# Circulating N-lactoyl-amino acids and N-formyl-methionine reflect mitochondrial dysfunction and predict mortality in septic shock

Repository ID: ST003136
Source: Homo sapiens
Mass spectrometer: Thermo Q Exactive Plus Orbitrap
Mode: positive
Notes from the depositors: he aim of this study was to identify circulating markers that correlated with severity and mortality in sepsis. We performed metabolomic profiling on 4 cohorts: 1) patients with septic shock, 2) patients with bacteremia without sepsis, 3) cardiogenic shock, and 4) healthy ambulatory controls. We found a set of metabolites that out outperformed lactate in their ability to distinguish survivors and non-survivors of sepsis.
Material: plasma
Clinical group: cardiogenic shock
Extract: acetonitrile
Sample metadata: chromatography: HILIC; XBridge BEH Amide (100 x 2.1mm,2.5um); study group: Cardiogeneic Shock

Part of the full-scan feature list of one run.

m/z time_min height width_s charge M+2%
619.869 3.16 1.2e5 8 - -
682.873 3.16 1.0e5 8 2 -
704.885 3.16 9.4e4 6 - -
564.821 3.16 9.0e4 14 - -
767.347 3.16 6.9e4 7 - -
454.283 3.18 1.0e6 14 3 -
469.628 3.18 6.7e5 15 - -
257.113 3.18 6.1e5 8 - -
80.948 3.18 6.0e5 13 - -
72.264 3.18 5.7e5 12 - -
74.710 3.18 5.7e5 11 - -
396.162 3.18 5.5e5 5 - -
152.022 3.18 4.7e5 9 - -
251.102 3.18 3.6e5 6 - -
188.071 3.18 3.4e5 9 - -
72.320 3.18 3.2e5 14 - -
74.766 3.18 3.2e5 11 - -
186.076 3.18 2.0e5 6 - -
82.945 3.18 2.0e5 12 - -
82.048 3.18 1.7e5 5 - -
478.197 3.18 1.4e5 18 1 -
176.071 3.18 1.3e5 7 - -
74.822 3.18 1.3e5 8 - -
490.207 3.18 8.5e4 19 - -
370.172 3.20 5.2e5 8 - -
245.077 3.20 4.9e5 7 - -
370.208 3.20 3.1e5 12 - -
696.900 3.20 2.8e5 9 - -
193.163 3.20 2.5e5 5 - -
675.388 3.20 2.1e5 14 - -
96.922 3.20 1.9e5 7 - -
740.925 3.20 1.8e5 15 - -
253.128 3.20 1.3e5 11 - -
499.647 3.20 1.1e5 6 - -
611.352 3.20 7.3e4 5 - -
79.602 3.22 3.1e5 6 - -
652.873 3.22 2.9e5 18 2 -
642.383 3.22 2.2e5 7 - -
81.045 3.22 1.4e5 178 - -
448.943 3.22 1.1e5 9 - -
